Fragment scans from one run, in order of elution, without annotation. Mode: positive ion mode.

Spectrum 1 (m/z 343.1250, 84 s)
DOMINANT, 30-100% at m/z 283.1217 301.1329.
INTERMEDIATE, 10-30% at m/z 245.1061 265.1122 302.1387.
MINOR, 0-10% at m/z 182.1521 209.0800 227.0922 257.1039 284.1225.

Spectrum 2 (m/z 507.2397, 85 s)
DOMINANT, 30-100% at m/z 281.0813 299.0935.
INTERMEDIATE, 10-30% at m/z 225.0562 243.0670 280.2248 297.0988 300.1008 301.1329 317.1072.
MINOR, 0-10% at m/z 282.0888.

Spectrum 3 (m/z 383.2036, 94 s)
DOMINANT, 30-100% at m/z 251.1246 269.1338 383.2030.
INTERMEDIATE, 10-30% at m/z 155.0653 261.1148 270.1400.
MINOR, 0-10% at m/z 243.1106 262.1167 277.0953 303.1146.

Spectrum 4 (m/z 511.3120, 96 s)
DOMINANT, 30-100% at m/z 261.1189 267.1566.
INTERMEDIATE, 10-30% at m/z 243.1060 262.1205 268.1593 411.1967 427.2177 469.2617.
MINOR, 0-10% at m/z 225.0962 409.2070.

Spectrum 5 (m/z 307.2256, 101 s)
DOMINANT, 30-100% at m/z 152.9438 170.9539 188.9652.
MINOR, 0-10% at m/z 154.9402 154.9838 172.9510 190.9617 206.9779 248.9651 287.1136.

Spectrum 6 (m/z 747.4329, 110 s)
DOMINANT, 30-100% at m/z 349.2342 385.2111.
INTERMEDIATE, 10-30% at m/z 350.2368 386.2152 387.2077.
MINOR, 0-10% at m/z 291.2309 331.2242 367.2317 388.2094.

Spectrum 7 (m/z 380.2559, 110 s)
DOMINANT, 30-100% at m/z 147.1148 171.0605 173.0774 291.2311 327.2076.
INTERMEDIATE, 10-30% at m/z 161.1311 165.1279 175.1505 273.2166 292.2307.

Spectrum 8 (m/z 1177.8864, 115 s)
DOMINANT, 30-100% at m/z 357.2787.
INTERMEDIATE, 10-30% at m/z 358.2819 375.2891.
MINOR, 0-10% at m/z 339.2678 359.2850.

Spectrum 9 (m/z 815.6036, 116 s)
DOMINANT, 30-100% at m/z 369.2784 387.2891.
INTERMEDIATE, 10-30% at m/z 370.2815 388.2937.
MINOR, 0-10% at m/z 319.2409 337.2523 357.2775 371.2836 405.3008.

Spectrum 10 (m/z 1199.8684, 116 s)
DOMINANT, 30-100% at m/z 415.2816.
INTERMEDIATE, 10-30% at m/z 416.2855 433.2921.
MINOR, 0-10% at m/z 357.2775 417.2877 434.2956 807.5728.

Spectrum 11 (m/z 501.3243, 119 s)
DOMINANT, 30-100% at m/z 369.2805 370.2853.
INTERMEDIATE, 10-30% at m/z 213.1633 227.1761 337.2505 387.2914 388.2898.
MINOR, 0-10% at m/z 175.1102 227.1433 241.1953.

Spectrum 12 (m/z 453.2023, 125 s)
DOMINANT, 30-100% at m/z 297.1741 315.1842 333.1953.
INTERMEDIATE, 10-30% at m/z 277.0971 316.1858 333.1591 334.1977 375.1907.
MINOR, 0-10% at m/z 259.0832 298.1786.

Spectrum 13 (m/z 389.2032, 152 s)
DOMINANT, 30-100% at m/z 327.0779 328.0801.
INTERMEDIATE, 10-30% at m/z 153.0669 215.0234 349.0580.
MINOR, 0-10% at m/z 152.0640 154.9818 229.1000 233.0344 251.0443.

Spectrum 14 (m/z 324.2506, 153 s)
DOMINANT, 30-100% at m/z 152.0606 153.0687 215.0240 233.0353 251.0459.
INTERMEDIATE, 10-30% at m/z 168.0562 228.0923 229.0995 324.2521.
MINOR, 0-10% at m/z 223.0735.

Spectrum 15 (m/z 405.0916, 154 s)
DOMINANT, 30-100% at m/z 327.0774.
INTERMEDIATE, 10-30% at m/z 233.0344 328.0811.
MINOR, 0-10% at m/z 152.0583 153.0675 229.1014 251.0478.

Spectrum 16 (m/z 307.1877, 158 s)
DOMINANT, 30-100% at m/z 151.1092 152.9436 170.9539 188.9649 307.1898.
INTERMEDIATE, 10-30% at m/z 147.1166 159.1145 177.1250 191.0734 191.1399.

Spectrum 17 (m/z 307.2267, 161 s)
DOMINANT, 30-100% at m/z 307.2262.
INTERMEDIATE, 10-30% at m/z 152.9445 170.9536 188.9655.
MINOR, 0-10% at m/z 149.0958 149.1342 163.1140 165.1232 248.9687 291.2306.

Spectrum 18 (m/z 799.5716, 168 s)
DOMINANT, 30-100% at m/z 355.2634 373.2739 423.3103.
INTERMEDIATE, 10-30% at m/z 356.2662 374.2776 424.3127.
MINOR, 0-10% at m/z 245.1530 375.2798 425.2533 439.2729.

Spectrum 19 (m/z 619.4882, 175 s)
DOMINANT, 30-100% at m/z 355.2626 356.2684 477.9894 540.0052 558.0188.
INTERMEDIATE, 10-30% at m/z 209.1553 373.2752 393.9682 415.9724 475.9952.

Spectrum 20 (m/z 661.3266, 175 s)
DOMINANT, 30-100% at m/z 321.2044 321.2397 363.0762.
INTERMEDIATE, 10-30% at m/z 319.1857 322.2450 364.0805.
MINOR, 0-10% at m/z 322.2075 323.1506 323.2261 341.0956.

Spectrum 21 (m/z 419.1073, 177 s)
DOMINANT, 30-100% at m/z 341.0936.
INTERMEDIATE, 10-30% at m/z 247.0506 342.0972.
MINOR, 0-10% at m/z 152.0614 165.0715 167.0836 228.0885 265.0612 323.0874 345.2014.

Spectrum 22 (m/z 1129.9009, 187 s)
DOMINANT, 30-100% at m/z 359.2940.
INTERMEDIATE, 10-30% at m/z 341.2834 360.2972.
MINOR, 0-10% at m/z 149.1311 195.1366 263.1991 323.2727 342.2867 361.3007.

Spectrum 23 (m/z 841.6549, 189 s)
DOMINANT, 30-100% at m/z 411.3268.
INTERMEDIATE, 10-30% at m/z 337.2546 379.2426 412.3316 429.3354 430.3363.
MINOR, 0-10% at m/z 209.1152 319.2398 487.3398 535.3502.

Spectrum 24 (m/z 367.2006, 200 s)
DOMINANT, 30-100% at m/z 331.2240.
INTERMEDIATE, 10-30% at m/z 332.2259 367.2031.
MINOR, 0-10% at m/z 333.2353 365.1962.

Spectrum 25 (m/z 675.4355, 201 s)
DOMINANT, 30-100% at m/z 331.2239.
INTERMEDIATE, 10-30% at m/z 332.2271 367.2012.
MINOR, 0-10% at m/z 333.2305 368.2024 369.1975.

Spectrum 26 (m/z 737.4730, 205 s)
DOMINANT, 30-100% at m/z 331.2235 367.2021 393.2613.
INTERMEDIATE, 10-30% at m/z 319.1852 369.1990 389.2653 394.2641.
MINOR, 0-10% at m/z 262.1186 353.2042 390.2672.

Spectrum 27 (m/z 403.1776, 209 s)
DOMINANT, 30-100% at m/z 331.2234 365.1964.
INTERMEDIATE, 10-30% at m/z 332.2261 347.1857 366.2022 367.1963 383.2108.
MINOR, 0-10% at m/z 151.1122 281.1004 369.1978.

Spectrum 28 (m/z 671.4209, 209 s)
DOMINANT, 30-100% at m/z 291.2309.
INTERMEDIATE, 10-30% at m/z 147.1152 149.1308 273.2197 292.2335.
MINOR, 0-10% at m/z 151.1098 161.1307 175.1475 221.1525 321.2408.

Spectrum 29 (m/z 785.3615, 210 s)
DOMINANT, 30-100% at m/z 331.2241 355.2624 367.2018 373.2726.
INTERMEDIATE, 10-30% at m/z 349.2254 356.2672 357.2778 374.2747 391.2810 405.2957.

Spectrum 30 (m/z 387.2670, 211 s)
DOMINANT, 30-100% at m/z 225.0422 385.2902.
INTERMEDIATE, 10-30% at m/z 167.0556 203.1246 207.0275 223.0643 291.2336 299.0605 309.2050.
MINOR, 0-10% at m/z 185.1172.

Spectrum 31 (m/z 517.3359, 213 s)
DOMINANT, 30-100% at m/z 515.3339.
MINOR, 0-10% at m/z 350.2254 379.2102 447.2689.

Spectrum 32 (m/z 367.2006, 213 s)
DOMINANT, 30-100% at m/z 331.2245.
INTERMEDIATE, 10-30% at m/z 165.0691 166.0766 261.0660 291.2305 332.2265.
MINOR, 0-10% at m/z 193.0814 241.0990 243.0558 365.1968.

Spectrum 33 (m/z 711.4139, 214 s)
DOMINANT, 30-100% at m/z 331.2236 345.2393 367.2003.
INTERMEDIATE, 10-30% at m/z 332.2278 346.2428 368.2042 369.1974 391.2812 393.2610.
MINOR, 0-10% at m/z 391.1075.

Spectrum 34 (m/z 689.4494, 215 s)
DOMINANT, 30-100% at m/z 331.2243 345.2397.
INTERMEDIATE, 10-30% at m/z 332.2292 346.2440 367.2001.
MINOR, 0-10% at m/z 291.2306 305.2452 365.1863 367.2423 369.1243.

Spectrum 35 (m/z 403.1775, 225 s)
DOMINANT, 30-100% at m/z 331.2238.
INTERMEDIATE, 10-30% at m/z 207.0987 332.2279 367.2012.
MINOR, 0-10% at m/z 147.1156 291.2342 333.2330 365.1995.

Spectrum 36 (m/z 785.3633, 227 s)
DOMINANT, 30-100% at m/z 331.2232 365.1859 366.1909 367.1909 405.2970 441.2736.
INTERMEDIATE, 10-30% at m/z 291.2342 403.1801 403.2818 405.1718.

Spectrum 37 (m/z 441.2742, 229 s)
DOMINANT, 30-100% at m/z 405.2973.
INTERMEDIATE, 10-30% at m/z 365.1968 406.3005.
MINOR, 0-10% at m/z 147.1147 251.1621 291.2302 366.2033 383.2125 387.2869 441.2753.

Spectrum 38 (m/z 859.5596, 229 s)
DOMINANT, 30-100% at m/z 405.2969 441.2740.
INTERMEDIATE, 10-30% at m/z 406.3005 442.2766 443.2720.
MINOR, 0-10% at m/z 291.2317 387.2867 444.2760.

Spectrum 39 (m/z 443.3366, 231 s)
DOMINANT, 30-100% at m/z 203.1262 443.3347.
INTERMEDIATE, 10-30% at m/z 167.1050 185.1160 405.2989.
MINOR, 0-10% at m/z 149.1295 157.1204 204.1297 205.1942 389.3037.

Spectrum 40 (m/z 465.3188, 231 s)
DOMINANT, 30-100% at m/z 465.3187.
INTERMEDIATE, 10-30% at m/z 269.1362.
MINOR, 0-10% at m/z 165.1271 265.1065 305.2491 307.1862 325.2000 384.1400 463.2282 463.3030.

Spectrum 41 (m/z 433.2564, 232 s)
DOMINANT, 30-100% at m/z 225.1079 249.1467 291.2316.
INTERMEDIATE, 10-30% at m/z 147.1165 207.0979 250.1505 327.2073 358.2743 433.2578.
MINOR, 0-10% at m/z 161.1322.

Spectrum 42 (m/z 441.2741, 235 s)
DOMINANT, 30-100% at m/z 405.2980.
INTERMEDIATE, 10-30% at m/z 406.3017.
MINOR, 0-10% at m/z 147.1154 149.1310 291.2334 324.3229 329.2024 331.2231 365.1943 441.2758.

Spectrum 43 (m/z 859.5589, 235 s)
DOMINANT, 30-100% at m/z 405.2978 441.2744.
INTERMEDIATE, 10-30% at m/z 406.3015 442.2775 443.2726.
MINOR, 0-10% at m/z 387.2867 444.2771.

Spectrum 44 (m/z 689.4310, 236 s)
DOMINANT, 30-100% at m/z 147.1155 291.2325 327.2086.
INTERMEDIATE, 10-30% at m/z 161.1330 292.2356 329.2032 345.2376 381.2140 563.4457 635.4449.

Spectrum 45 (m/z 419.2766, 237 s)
DOMINANT, 30-100% at m/z 249.1456 419.2769.
MINOR, 0-10% at m/z 169.1208 187.1315 250.1502 291.2329.

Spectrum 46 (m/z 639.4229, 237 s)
DOMINANT, 30-100% at m/z 639.4233.
INTERMEDIATE, 10-30% at m/z 249.1453 413.2661.
MINOR, 0-10% at m/z 250.1486 355.2639 357.2707 414.2700 415.2697 431.2758.

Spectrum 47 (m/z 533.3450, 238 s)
DOMINANT, 30-100% at m/z 209.1124 347.2195 531.3837 533.3447.
INTERMEDIATE, 10-30% at m/z 221.1126.
MINOR, 0-10% at m/z 237.1174 291.2292 307.2276 355.2631 365.1968.

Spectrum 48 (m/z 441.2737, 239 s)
DOMINANT, 30-100% at m/z 151.1096 291.2321 324.3257 325.3284.
INTERMEDIATE, 10-30% at m/z 149.0433 225.0421 263.1725 359.0253 405.2674 439.2419.

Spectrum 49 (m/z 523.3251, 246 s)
DOMINANT, 30-100% at m/z 209.1144 265.1772.
INTERMEDIATE, 10-30% at m/z 266.1830.
MINOR, 0-10% at m/z 149.0927 210.1167 267.1846 291.2330.

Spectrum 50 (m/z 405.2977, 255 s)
DOMINANT, 30-100% at m/z 405.2975.
INTERMEDIATE, 10-30% at m/z 403.2809.
MINOR, 0-10% at m/z 151.1113 161.1269 173.1299 209.1125 249.1825 289.2150 291.2304 371.2924.

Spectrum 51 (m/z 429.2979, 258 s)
DOMINANT, 30-100% at m/z 147.1142 163.1489 203.1264 209.1527 249.1447 429.2999.
INTERMEDIATE, 10-30% at m/z 149.1307 173.1318 185.1143 191.1419.

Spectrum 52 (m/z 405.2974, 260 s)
DOMINANT, 30-100% at m/z 405.2972.
MINOR, 0-10% at m/z 147.1153 163.1465 175.1499 181.1614 209.1126 245.2272 263.2362 371.2938 403.2814.

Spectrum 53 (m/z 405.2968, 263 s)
DOMINANT, 30-100% at m/z 405.2982.
INTERMEDIATE, 10-30% at m/z 209.1139.
MINOR, 0-10% at m/z 149.1318 187.1479 403.2814.

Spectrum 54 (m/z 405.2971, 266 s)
DOMINANT, 30-100% at m/z 405.2961.
INTERMEDIATE, 10-30% at m/z 403.2827.
MINOR, 0-10% at m/z 151.0923 171.1353 209.1141 265.1791 291.2320 305.2203 331.2248 333.2384.

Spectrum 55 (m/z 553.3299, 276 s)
DOMINANT, 30-100% at m/z 209.1149 235.1291 331.2242 517.3488.
INTERMEDIATE, 10-30% at m/z 291.2307 332.2295 349.2271 391.2442 518.3535 553.3280.

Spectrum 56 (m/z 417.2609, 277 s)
DOMINANT, 30-100% at m/z 209.1148 249.1460 417.2611.
INTERMEDIATE, 10-30% at m/z 345.2395.
MINOR, 0-10% at m/z 168.1346 210.1184 301.2177 307.2261 313.2163 415.2706.

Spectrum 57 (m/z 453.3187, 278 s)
DOMINANT, 30-100% at m/z 379.2457 451.3390.
INTERMEDIATE, 10-30% at m/z 265.1763 380.2491.
MINOR, 0-10% at m/z 381.2513.

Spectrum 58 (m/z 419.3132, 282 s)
DOMINANT, 30-100% at m/z 419.3142.
INTERMEDIATE, 10-30% at m/z 345.2405.
MINOR, 0-10% at m/z 195.0991 221.1143 223.1315 313.2142 346.2423 351.2189 387.2894 417.2608.

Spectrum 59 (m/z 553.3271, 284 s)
DOMINANT, 30-100% at m/z 209.1138 331.2245 391.2453 517.3491.
INTERMEDIATE, 10-30% at m/z 235.1290 332.2270 405.2984 518.3528 519.3653 553.3273.

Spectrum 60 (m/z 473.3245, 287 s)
DOMINANT, 30-100% at m/z 331.2234 473.3227.
INTERMEDIATE, 10-30% at m/z 249.1442 263.1247 291.2335 321.2397 332.2293 471.3676.
MINOR, 0-10% at m/z 169.1235 187.1306.

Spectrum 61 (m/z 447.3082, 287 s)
DOMINANT, 30-100% at m/z 447.3071.
INTERMEDIATE, 10-30% at m/z 237.1088 291.2299 347.2179 445.3180.
MINOR, 0-10% at m/z 167.0544 225.0411 348.2196 351.2203 444.3398.

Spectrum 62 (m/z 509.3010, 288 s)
DOMINANT, 30-100% at m/z 335.2189 353.2299.
INTERMEDIATE, 10-30% at m/z 193.1597 197.1140 291.2310 325.1994 333.2395 354.2329 435.2709 475.3384.

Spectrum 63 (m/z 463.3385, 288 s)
DOMINANT, 30-100% at m/z 265.1401 463.3401.
INTERMEDIATE, 10-30% at m/z 223.0609 251.1253 266.1449 299.0584.
MINOR, 0-10% at m/z 149.1304 177.1263 225.0417 363.2188.

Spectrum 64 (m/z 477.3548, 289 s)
DOMINANT, 30-100% at m/z 321.2394 475.3397 477.3543.
INTERMEDIATE, 10-30% at m/z 305.2088 322.2424 391.2464.
MINOR, 0-10% at m/z 263.1607 332.2289 407.2752 459.3463.

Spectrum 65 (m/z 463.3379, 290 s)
DOMINANT, 30-100% at m/z 323.2551 463.3382.
INTERMEDIATE, 10-30% at m/z 207.0994 225.0418 225.1091 251.1226 299.0625 363.2147 461.3245.
MINOR, 0-10% at m/z 223.0629.

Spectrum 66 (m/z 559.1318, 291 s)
DOMINANT, 30-100% at m/z 331.2255 487.3423 557.3805.
INTERMEDIATE, 10-30% at m/z 195.0993 249.1447 269.1375 291.2329 357.2816 488.3440 517.3484.

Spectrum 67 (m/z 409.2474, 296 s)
DOMINANT, 30-100% at m/z 373.2711.
INTERMEDIATE, 10-30% at m/z 331.2237 374.2741 409.2487.

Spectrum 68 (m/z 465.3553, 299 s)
DOMINANT, 30-100% at m/z 193.1573 225.0414.
INTERMEDIATE, 10-30% at m/z 147.1149 151.1116 175.1464 194.1608 223.0643 291.2306 299.0616 465.3538.

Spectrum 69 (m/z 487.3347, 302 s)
DOMINANT, 30-100% at m/z 331.2242 487.3402.
INTERMEDIATE, 10-30% at m/z 332.2281.
MINOR, 0-10% at m/z 147.1182 159.1156 203.1307 291.2277 345.2381 413.3071 485.3556.

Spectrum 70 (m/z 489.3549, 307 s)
DOMINANT, 30-100% at m/z 321.2383 331.2264 487.3398 489.3558.
INTERMEDIATE, 10-30% at m/z 322.2420 332.2285.
MINOR, 0-10% at m/z 145.0986 211.1291 263.1290 327.2079.

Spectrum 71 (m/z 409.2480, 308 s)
DOMINANT, 30-100% at m/z 373.2718.
INTERMEDIATE, 10-30% at m/z 235.1289 290.2167 291.2315 331.2205 374.2749.
MINOR, 0-10% at m/z 161.1357 292.2390 364.3183 392.3857.

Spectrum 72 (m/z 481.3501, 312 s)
DOMINANT, 30-100% at m/z 407.2769.
INTERMEDIATE, 10-30% at m/z 265.1766 408.2795.
MINOR, 0-10% at m/z 266.1796 409.2829 479.3694 481.3500.

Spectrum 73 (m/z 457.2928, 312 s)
DOMINANT, 30-100% at m/z 249.1456.
INTERMEDIATE, 10-30% at m/z 250.1485 457.2934.

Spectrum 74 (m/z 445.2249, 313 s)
DOMINANT, 30-100% at m/z 373.2714.
INTERMEDIATE, 10-30% at m/z 249.1455 374.2752.
MINOR, 0-10% at m/z 291.2313 331.2263 409.2475 411.2458 443.3326.

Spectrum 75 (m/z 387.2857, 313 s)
DOMINANT, 30-100% at m/z 387.2875.
INTERMEDIATE, 10-30% at m/z 147.1157 225.0427 291.2313.
MINOR, 0-10% at m/z 161.1292 207.0295 223.0622 224.0607 299.0616 385.2892.

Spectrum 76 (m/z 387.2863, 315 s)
DOMINANT, 30-100% at m/z 225.0420 387.2873.
INTERMEDIATE, 10-30% at m/z 223.0621 299.0614.
MINOR, 0-10% at m/z 149.0442 167.0530 207.0309 226.0434 281.0503 300.0603.

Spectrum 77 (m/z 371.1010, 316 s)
DOMINANT, 30-100% at m/z 266.9984 285.0093 299.0610.
INTERMEDIATE, 10-30% at m/z 167.0542 169.0346 268.9776 283.0291 286.0089 287.0097 355.0685.

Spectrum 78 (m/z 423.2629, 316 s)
DOMINANT, 30-100% at m/z 387.2871.
INTERMEDIATE, 10-30% at m/z 291.2320 388.2885 423.2678.
MINOR, 0-10% at m/z 147.1159 149.1308 179.1459 223.0922 389.2913 421.3259.

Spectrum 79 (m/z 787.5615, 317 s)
DOMINANT, 30-100% at m/z 387.2870 388.2900.
INTERMEDIATE, 10-30% at m/z 355.2648 423.2604.
MINOR, 0-10% at m/z 389.2899 419.3090 420.3186 421.3242 425.2625 427.2826.

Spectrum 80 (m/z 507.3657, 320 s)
DOMINANT, 30-100% at m/z 504.3743 505.3795.
INTERMEDIATE, 10-30% at m/z 305.2065 477.3608 507.3643.
MINOR, 0-10% at m/z 147.1169 153.0869 165.1253 179.1054 331.2240.

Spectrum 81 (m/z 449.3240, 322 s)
DOMINANT, 30-100% at m/z 449.3242.
MINOR, 0-10% at m/z 147.1169 149.1347 171.1160 187.1111 271.2783 291.2271 319.1881 335.1902 409.2867.

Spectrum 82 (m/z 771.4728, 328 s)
DOMINANT, 30-100% at m/z 355.2625.
INTERMEDIATE, 10-30% at m/z 356.2667 357.2766 358.2832.
MINOR, 0-10% at m/z 245.1517 291.2330 337.2522 373.2748 447.3438 448.3496.

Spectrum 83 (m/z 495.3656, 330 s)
DOMINANT, 30-100% at m/z 421.2924.
INTERMEDIATE, 10-30% at m/z 265.1768 422.2960 493.3860.
MINOR, 0-10% at m/z 251.1616 291.2293 423.2998 495.3656.

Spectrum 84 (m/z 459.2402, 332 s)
DOMINANT, 30-100% at m/z 387.2862.
INTERMEDIATE, 10-30% at m/z 225.0399 291.2305 388.2912 423.2631 457.3541.
MINOR, 0-10% at m/z 223.0628 263.1617 299.0618 425.2606.

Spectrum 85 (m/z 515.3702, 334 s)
DOMINANT, 30-100% at m/z 331.2238 515.3711.
INTERMEDIATE, 10-30% at m/z 332.2271.
MINOR, 0-10% at m/z 235.1307 257.1524 275.1629 289.2146 291.2311 303.1568 345.2398.

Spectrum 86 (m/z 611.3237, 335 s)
DOMINANT, 30-100% at m/z 249.1452 539.3701.
INTERMEDIATE, 10-30% at m/z 250.1480 291.2304 331.2241 540.3761.
MINOR, 0-10% at m/z 292.2332 313.2157 332.2283 575.3489.

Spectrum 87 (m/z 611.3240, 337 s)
DOMINANT, 30-100% at m/z 249.1453 291.2309 539.3710 573.4127.
INTERMEDIATE, 10-30% at m/z 250.1493 313.2118 331.2231 387.2862 540.3743 574.4135.

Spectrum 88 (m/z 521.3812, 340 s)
DOMINANT, 30-100% at m/z 321.2400 519.4004.
INTERMEDIATE, 10-30% at m/z 521.3806.
MINOR, 0-10% at m/z 147.1143 225.0423 239.0919 299.0597 322.2430 449.3199 487.3401.

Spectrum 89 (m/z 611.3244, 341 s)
DOMINANT, 30-100% at m/z 249.1453 539.3711.
INTERMEDIATE, 10-30% at m/z 250.1487 291.2308 331.2240 540.3737.
MINOR, 0-10% at m/z 149.1312 292.2341 313.2131 575.3489.

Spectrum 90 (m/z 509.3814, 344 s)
DOMINANT, 30-100% at m/z 435.3077 436.3115.
INTERMEDIATE, 10-30% at m/z 265.1769.
MINOR, 0-10% at m/z 266.1799 437.3141 509.3802.

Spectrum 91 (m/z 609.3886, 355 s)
DOMINANT, 30-100% at m/z 291.2316 387.2868 573.4117 607.4524.
INTERMEDIATE, 10-30% at m/z 149.1305 292.2370 331.2235 347.2951 572.4313 606.4308.

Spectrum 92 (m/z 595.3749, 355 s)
DOMINANT, 30-100% at m/z 373.2711 559.3968 560.4003 595.3749.
INTERMEDIATE, 10-30% at m/z 235.1289 251.1604 277.1764 331.2238 374.2736 433.2935.

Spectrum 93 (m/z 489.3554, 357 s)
DOMINANT, 30-100% at m/z 487.3583 489.3553.
INTERMEDIATE, 10-30% at m/z 249.1459 291.2313 486.3655 487.4077.
MINOR, 0-10% at m/z 175.1463 273.2200 347.2199 429.2985.

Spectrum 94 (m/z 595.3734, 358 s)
DOMINANT, 30-100% at m/z 251.1611 331.2243 373.2721 433.2914 559.3973 560.4005.
INTERMEDIATE, 10-30% at m/z 291.2315 374.2754 434.2964 595.3730.

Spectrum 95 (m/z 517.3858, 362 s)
DOMINANT, 30-100% at m/z 249.1454 517.3862.
MINOR, 0-10% at m/z 193.1578 250.1483 291.2309.

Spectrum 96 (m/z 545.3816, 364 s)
DOMINANT, 30-100% at m/z 331.2242 545.3817.
INTERMEDIATE, 10-30% at m/z 251.1241 431.3137 543.4018.
MINOR, 0-10% at m/z 252.1239 257.0400 291.2330 332.2255 432.3160.

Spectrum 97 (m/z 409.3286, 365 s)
DOMINANT, 30-100% at m/z 409.3286.
INTERMEDIATE, 10-30% at m/z 291.2306.
MINOR, 0-10% at m/z 159.1145 165.1237 179.1452 277.1390 335.1802 351.1827 407.2085.

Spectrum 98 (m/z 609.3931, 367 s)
DOMINANT, 30-100% at m/z 265.1771 331.2235 447.3080 573.4113 574.4178 609.3893.
INTERMEDIATE, 10-30% at m/z 235.1296 361.2720 575.4220 607.4531.

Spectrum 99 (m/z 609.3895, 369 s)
DOMINANT, 30-100% at m/z 291.1928 387.2872 573.4134 574.4147 609.3901.
INTERMEDIATE, 10-30% at m/z 265.1774 331.2242 388.2902 447.3094 571.4333.

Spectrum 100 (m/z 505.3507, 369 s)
DOMINANT, 30-100% at m/z 503.3708.
INTERMEDIATE, 10-30% at m/z 249.1449.
MINOR, 0-10% at m/z 251.1608.

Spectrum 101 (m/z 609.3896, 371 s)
DOMINANT, 30-100% at m/z 387.2862 573.4131 574.4156 609.3894.
INTERMEDIATE, 10-30% at m/z 209.1144 265.1773 291.1933 331.2242 388.2911 447.3075.

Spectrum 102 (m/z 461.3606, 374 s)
DOMINANT, 30-100% at m/z 461.3593.
INTERMEDIATE, 10-30% at m/z 380.3906.
MINOR, 0-10% at m/z 153.1272 169.1206 225.0425 299.0600 381.3897 389.3019 458.3590 459.3373.

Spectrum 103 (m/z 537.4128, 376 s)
DOMINANT, 30-100% at m/z 249.1452 331.2243 463.3392 464.3423.
INTERMEDIATE, 10-30% at m/z 265.1777.
MINOR, 0-10% at m/z 149.1318 265.2520 313.2115 535.4284 537.4127.

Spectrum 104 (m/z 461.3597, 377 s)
DOMINANT, 30-100% at m/z 461.3612.
INTERMEDIATE, 10-30% at m/z 419.3118.
MINOR, 0-10% at m/z 225.0422 263.1604 265.1780 277.1737 299.0600 389.3034 420.3163 458.3510.

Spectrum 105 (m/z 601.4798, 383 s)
DOMINANT, 30-100% at m/z 321.2393 601.4803.
INTERMEDIATE, 10-30% at m/z 291.2310.
MINOR, 0-10% at m/z 149.1309 163.1476 273.2190 305.2471 322.2426 529.3859 599.4534.

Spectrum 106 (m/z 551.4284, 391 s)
DOMINANT, 30-100% at m/z 477.3552.
INTERMEDIATE, 10-30% at m/z 265.1767 478.3576.
MINOR, 0-10% at m/z 265.2524 266.1817 479.3608 519.4036 551.4283.

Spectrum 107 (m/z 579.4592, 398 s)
DOMINANT, 30-100% at m/z 505.3873.
INTERMEDIATE, 10-30% at m/z 503.3705 506.3900.
MINOR, 0-10% at m/z 177.1251 277.1753 321.2401 504.3761 507.3949 577.4689 579.4630.

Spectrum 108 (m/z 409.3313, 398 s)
DOMINANT, 30-100% at m/z 406.4052 407.4076.
INTERMEDIATE, 10-30% at m/z 156.1380 198.1855 212.1987.
MINOR, 0-10% at m/z 184.1691 199.1896 226.2150 240.2314 254.2475.

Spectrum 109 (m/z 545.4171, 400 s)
DOMINANT, 30-100% at m/z 291.2314 545.4101.
INTERMEDIATE, 10-30% at m/z 147.1150 207.1721 273.2200.
MINOR, 0-10% at m/z 149.1320 163.1498 175.1474 185.1275 543.4085.

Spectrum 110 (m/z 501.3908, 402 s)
DOMINANT, 30-100% at m/z 145.1010 147.1166 149.1310 154.1186 163.1125 177.1618 207.1325 317.2482 499.3844.

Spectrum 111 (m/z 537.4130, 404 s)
DOMINANT, 30-100% at m/z 265.1758 535.4317 537.4141.
INTERMEDIATE, 10-30% at m/z 266.1794.
MINOR, 0-10% at m/z 149.1313 291.2295 292.2363 339.2502 463.3494 535.3356.

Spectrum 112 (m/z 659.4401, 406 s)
DOMINANT, 30-100% at m/z 291.2305 307.2264 331.2243 585.4492 586.4526 623.4627.
INTERMEDIATE, 10-30% at m/z 329.2082 621.4267 624.4686 625.4802.

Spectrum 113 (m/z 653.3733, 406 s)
DOMINANT, 30-100% at m/z 249.1457 291.2314 581.4183 582.4221.
INTERMEDIATE, 10-30% at m/z 250.1495 355.2607 373.2708 617.3958.
MINOR, 0-10% at m/z 292.2354 585.4456.

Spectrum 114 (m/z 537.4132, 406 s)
DOMINANT, 30-100% at m/z 149.1306 167.1422 185.1548 265.1767 291.2313 338.3412 535.4329.
INTERMEDIATE, 10-30% at m/z 150.1325 537.4181.
MINOR, 0-10% at m/z 286.2733.

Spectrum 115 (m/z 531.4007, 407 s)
DOMINANT, 30-100% at m/z 151.1089 163.1458 211.1303 233.1707 249.2035 254.2136 265.1790 291.2346 331.2262 529.3893.

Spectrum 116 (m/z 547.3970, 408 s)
DOMINANT, 30-100% at m/z 249.1455 547.3972.
INTERMEDIATE, 10-30% at m/z 250.1478 265.1773 321.2397 339.2505.
MINOR, 0-10% at m/z 266.1801 291.2318 340.2532 545.4073.

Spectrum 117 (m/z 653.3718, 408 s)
DOMINANT, 30-100% at m/z 249.1450 291.2305 581.4177 582.4191.
INTERMEDIATE, 10-30% at m/z 250.1489 355.2596 373.2711 617.3959.
MINOR, 0-10% at m/z 149.1315 292.2331.

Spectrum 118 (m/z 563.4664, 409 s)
DOMINANT, 30-100% at m/z 291.2301 521.3822 561.3987.
INTERMEDIATE, 10-30% at m/z 149.1301 151.1098 207.1378 259.1624 292.2325 491.3701 560.4388.

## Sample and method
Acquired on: maXis
Sample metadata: material: synthetic acyl ester mixture with fatty acid C19:2; run type: standard; method: LC-MS/MS, maXis Q-ToF, positive mode
Project: Synthetic mixtures of acyl esters
Repository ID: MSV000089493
